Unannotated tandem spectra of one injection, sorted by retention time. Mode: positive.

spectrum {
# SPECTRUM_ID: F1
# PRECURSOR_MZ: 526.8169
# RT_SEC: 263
Mass               Relative intensity
=====================================
70.068             0.37
127.087            0.29
155.084            0.74
183.150            0.74
211.146            0.28
317.196            0.38
342.203            0.93
342.705            0.31
390.730            1.00
391.233            0.48
404.728            0.83
405.228            0.90
410.250            0.69
467.272            0.50
}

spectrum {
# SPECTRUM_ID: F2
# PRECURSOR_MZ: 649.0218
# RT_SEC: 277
Mass               Relative intensity
=====================================
169.133            0.14
229.154            1.00
230.141            0.24
327.169            0.32
339.171            0.13
355.165            0.18
357.184            0.30
367.163            0.21
385.177            0.26
483.224            0.18
495.228            0.12
513.235            0.13
612.263            0.32
642.276            0.32
}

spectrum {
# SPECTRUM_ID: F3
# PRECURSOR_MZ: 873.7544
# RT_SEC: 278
Mass               Relative intensity
=====================================
146.060            0.20
183.150            0.73
188.071            1.00
205.098            0.56
211.145            0.47
212.102            0.22
318.179            0.25
415.235            0.93
416.239            0.27
534.217            0.24
605.260            0.28
690.347            0.22
718.338            0.62
719.350            0.27
}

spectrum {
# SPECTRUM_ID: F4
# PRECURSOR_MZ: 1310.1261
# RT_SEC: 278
Mass               Relative intensity
=====================================
183.151            0.08
211.146            0.18
256.128            0.09
415.234            0.57
416.235            0.20
534.220            0.09
546.278            0.08
605.260            0.30
690.345            0.15
700.335            0.09
718.344            0.51
719.346            0.21
929.426            0.11
1310.125           1.00
}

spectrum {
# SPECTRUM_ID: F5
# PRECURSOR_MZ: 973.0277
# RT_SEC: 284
Mass               Relative intensity
=====================================
342.238            0.50
370.141            0.35
400.150            0.33
499.183            0.45
511.183            0.25
529.192            0.64
681.418            0.26
930.508            0.41
931.003            0.38
931.509            0.23
945.511            0.89
946.012            1.00
946.513            0.51
947.016            0.29
}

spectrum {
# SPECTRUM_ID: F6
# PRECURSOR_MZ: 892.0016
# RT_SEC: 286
Mass               Relative intensity
=====================================
136.076            0.93
169.134            0.28
181.098            0.58
183.150            0.26
211.145            0.21
258.108            0.19
275.103            0.30
292.130            1.00
293.132            0.20
310.215            0.20
342.238            0.37
421.172            0.76
681.418            0.30
892.002            0.86
}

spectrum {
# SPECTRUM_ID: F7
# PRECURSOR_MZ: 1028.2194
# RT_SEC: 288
Mass               Relative intensity
=====================================
342.239            0.69
357.182            0.48
367.166            0.37
385.176            0.55
483.223            0.29
513.236            0.28
612.266            0.39
624.267            0.26
642.276            0.68
987.047            0.30
987.550            0.37
1002.051           0.75
1002.555           1.00
1003.057           0.39
}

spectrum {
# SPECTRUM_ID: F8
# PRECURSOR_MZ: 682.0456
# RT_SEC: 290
Mass               Relative intensity
=====================================
86.098             0.55
169.133            0.28
183.149            0.45
231.171            1.00
259.107            0.39
280.118            0.51
289.121            0.36
307.129            0.34
342.145            0.43
370.141            0.62
372.156            0.42
400.150            0.61
499.186            0.60
529.195            0.62
}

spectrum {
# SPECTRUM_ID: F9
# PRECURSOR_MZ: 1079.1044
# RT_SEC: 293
Mass               Relative intensity
=====================================
355.165            0.35
357.182            0.50
367.166            0.40
385.176            0.54
441.307            0.63
513.235            0.51
612.266            0.56
642.276            0.79
643.278            0.34
1036.582           0.32
1037.081           0.32
1051.586           0.82
1052.088           1.00
1052.588           0.66
}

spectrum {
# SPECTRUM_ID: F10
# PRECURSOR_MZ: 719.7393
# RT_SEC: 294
Mass               Relative intensity
=====================================
86.099             0.63
183.150            0.33
194.118            0.34
230.138            0.58
231.170            0.95
327.170            0.64
355.165            0.52
357.181            1.00
367.164            0.55
385.176            0.65
483.225            0.34
513.232            0.43
612.268            0.47
642.278            0.57
}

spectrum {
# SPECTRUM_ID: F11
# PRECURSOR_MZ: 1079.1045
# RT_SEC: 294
Mass               Relative intensity
=====================================
355.167            0.42
357.182            0.64
367.164            0.53
385.176            0.71
441.308            0.69
513.235            0.51
612.267            0.70
624.265            0.36
642.277            1.00
643.284            0.38
1051.584           0.67
1052.089           0.99
1052.589           0.59
1053.093           0.36
}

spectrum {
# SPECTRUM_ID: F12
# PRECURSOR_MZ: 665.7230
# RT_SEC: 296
Mass               Relative intensity
=====================================
86.098             0.55
101.072            0.27
136.077            1.00
169.134            0.52
183.149            0.24
197.129            0.40
230.114            0.24
231.169            0.75
249.160            0.93
258.108            0.64
277.156            0.36
292.129            0.38
405.214            0.67
534.256            0.38
}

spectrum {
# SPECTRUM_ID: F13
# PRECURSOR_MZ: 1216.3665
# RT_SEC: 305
Mass               Relative intensity
=====================================
203.102            0.04
226.116            0.05
244.129            0.21
245.133            0.04
295.089            0.05
309.108            0.04
341.182            1.00
342.182            0.19
343.193            0.05
395.229            0.05
428.218            0.04
488.254            0.07
526.269            0.05
536.196            0.04
}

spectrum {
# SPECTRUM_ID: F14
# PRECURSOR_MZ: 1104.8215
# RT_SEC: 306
Mass               Relative intensity
=====================================
120.082            0.12
136.076            0.07
226.120            0.06
244.129            0.33
296.159            0.07
299.163            0.06
317.166            0.06
341.182            1.00
342.185            0.22
395.225            0.09
410.195            0.07
428.217            0.07
526.267            0.10
527.273            0.09
}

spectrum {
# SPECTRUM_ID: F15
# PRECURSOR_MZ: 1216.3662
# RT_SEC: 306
Mass               Relative intensity
=====================================
136.079            0.06
147.078            0.07
166.054            0.06
197.131            0.09
226.120            0.09
244.130            0.22
309.103            0.07
341.182            1.00
342.185            0.15
343.181            0.08
367.233            0.08
488.251            0.10
583.322            0.07
673.327            0.06
}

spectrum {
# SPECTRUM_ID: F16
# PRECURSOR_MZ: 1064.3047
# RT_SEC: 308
Mass               Relative intensity
=====================================
86.098             0.07
120.081            0.13
136.076            0.09
173.127            0.12
201.125            0.10
226.118            0.07
244.129            0.33
296.162            0.08
302.173            0.08
341.182            1.00
342.183            0.13
395.229            0.11
526.268            0.07
583.320            0.09
}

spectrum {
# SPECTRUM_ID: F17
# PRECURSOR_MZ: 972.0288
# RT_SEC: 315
Mass               Relative intensity
=====================================
120.081            0.96
136.076            0.94
169.134            0.68
197.128            0.64
231.171            0.80
251.141            0.66
258.110            0.54
269.149            1.00
279.135            0.75
287.162            0.53
292.130            0.67
297.147            0.64
421.171            0.59
441.306            0.52
}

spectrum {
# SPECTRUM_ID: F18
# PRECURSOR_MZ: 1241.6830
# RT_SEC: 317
Mass               Relative intensity
=====================================
441.307            1.00
649.321            0.78
722.859            0.58
730.954            0.91
734.374            0.73
734.879            0.64
808.408            0.64
864.452            0.82
864.953            0.70
920.994            0.63
1131.072           0.79
1131.574           0.81
1151.690           0.88
1152.696           0.72
}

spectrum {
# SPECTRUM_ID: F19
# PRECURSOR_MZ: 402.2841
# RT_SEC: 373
Mass               Relative intensity
=====================================
158.119            0.04
172.135            0.11
174.077            0.05
230.139            0.21
286.201            1.00
287.204            0.13
288.210            0.03
402.285            0.08
}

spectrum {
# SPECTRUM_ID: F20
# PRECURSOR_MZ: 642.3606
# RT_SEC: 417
Mass               Relative intensity
=====================================
122.061            0.06
152.071            0.10
170.083            0.07
188.093            0.33
206.102            0.07
220.036            0.07
294.072            0.06
339.290            1.00
340.293            0.21
540.308            0.09
558.319            0.34
559.322            0.13
588.333            0.04
606.339            0.06
}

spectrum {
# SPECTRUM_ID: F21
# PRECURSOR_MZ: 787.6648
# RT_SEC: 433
Mass               Relative intensity
=====================================
168.038            0.14
184.074            1.00
185.078            0.08
603.544            0.09
605.553            0.15
}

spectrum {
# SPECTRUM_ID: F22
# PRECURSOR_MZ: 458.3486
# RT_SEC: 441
Mass               Relative intensity
=====================================
116.070            0.04
158.120            0.08
172.135            0.07
174.078            0.18
230.139            0.92
231.143            0.20
244.196            0.04
286.202            0.93
287.206            0.16
342.263            1.00
343.269            0.28
346.235            0.04
458.349            0.37
}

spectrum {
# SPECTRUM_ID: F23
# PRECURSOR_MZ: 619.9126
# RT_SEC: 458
Mass               Relative intensity
=====================================
323.257            0.08
331.953            0.09
351.964            0.09
353.953            0.06
393.971            0.20
413.976            0.17
415.974            0.10
455.990            0.19
457.986            0.07
475.993            0.19
477.989            0.40
540.008            1.00
541.006            0.10
558.018            0.35
}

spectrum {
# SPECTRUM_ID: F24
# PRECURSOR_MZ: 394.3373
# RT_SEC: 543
Mass               Relative intensity
=====================================
86.097             0.05
125.001            0.07
184.074            1.00
236.239            0.31
264.269            0.17
265.265            0.07
}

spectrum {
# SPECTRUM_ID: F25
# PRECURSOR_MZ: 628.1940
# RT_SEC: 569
Mass               Relative intensity
=====================================
223.064            0.54
224.067            0.12
225.045            0.27
281.050            0.12
285.010            0.39
286.010            0.13
299.062            0.51
300.062            0.16
355.071            1.00
356.070            0.43
357.065            0.21
359.027            0.24
371.102            0.26
429.089            0.12
}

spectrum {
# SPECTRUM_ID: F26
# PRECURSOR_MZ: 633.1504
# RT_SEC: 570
Mass               Relative intensity
=====================================
223.062            0.10
225.046            0.10
227.044            0.06
283.051            0.06
285.007            0.08
287.006            0.06
299.062            0.14
300.062            0.07
301.063            0.07
355.070            0.10
356.070            0.08
357.069            0.18
361.025            0.06
633.150            1.00
}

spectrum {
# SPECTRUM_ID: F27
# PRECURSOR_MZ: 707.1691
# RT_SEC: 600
Mass               Relative intensity
=====================================
225.058            0.03
285.010            0.05
299.064            0.06
300.062            0.05
301.061            0.03
355.071            0.06
356.068            0.05
357.070            0.13
359.029            0.04
361.027            0.03
372.102            0.02
373.096            0.03
431.088            0.03
707.170            1.00
}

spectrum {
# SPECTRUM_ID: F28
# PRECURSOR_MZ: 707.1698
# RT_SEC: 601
Mass               Relative intensity
=====================================
355.074            0.09
707.166            1.00
}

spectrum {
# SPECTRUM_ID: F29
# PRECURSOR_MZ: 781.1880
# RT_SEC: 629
Mass               Relative intensity
=====================================
184.072            0.06
223.066            0.06
225.050            0.04
285.008            0.04
287.006            0.06
299.065            0.08
300.061            0.08
355.071            0.13
356.072            0.10
357.071            0.14
358.067            0.04
361.025            0.06
371.101            0.05
781.188            1.00
}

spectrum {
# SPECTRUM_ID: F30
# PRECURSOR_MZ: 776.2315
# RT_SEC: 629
Mass               Relative intensity
=====================================
184.072            0.26
223.063            0.39
225.042            0.32
285.010            0.38
297.085            0.15
299.061            0.56
300.065            0.17
355.070            1.00
356.069            0.44
357.069            0.18
359.030            0.41
360.028            0.18
371.102            0.26
429.086            0.18
}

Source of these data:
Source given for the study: food metagenome
MS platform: maXis
This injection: material: yogurt; extract: ethanol; method: C18 reversed-phase UHPLC, maXis Impact, positive mode
Study: Sytem wide MS class 2018 FoodOmics - Full
Accession: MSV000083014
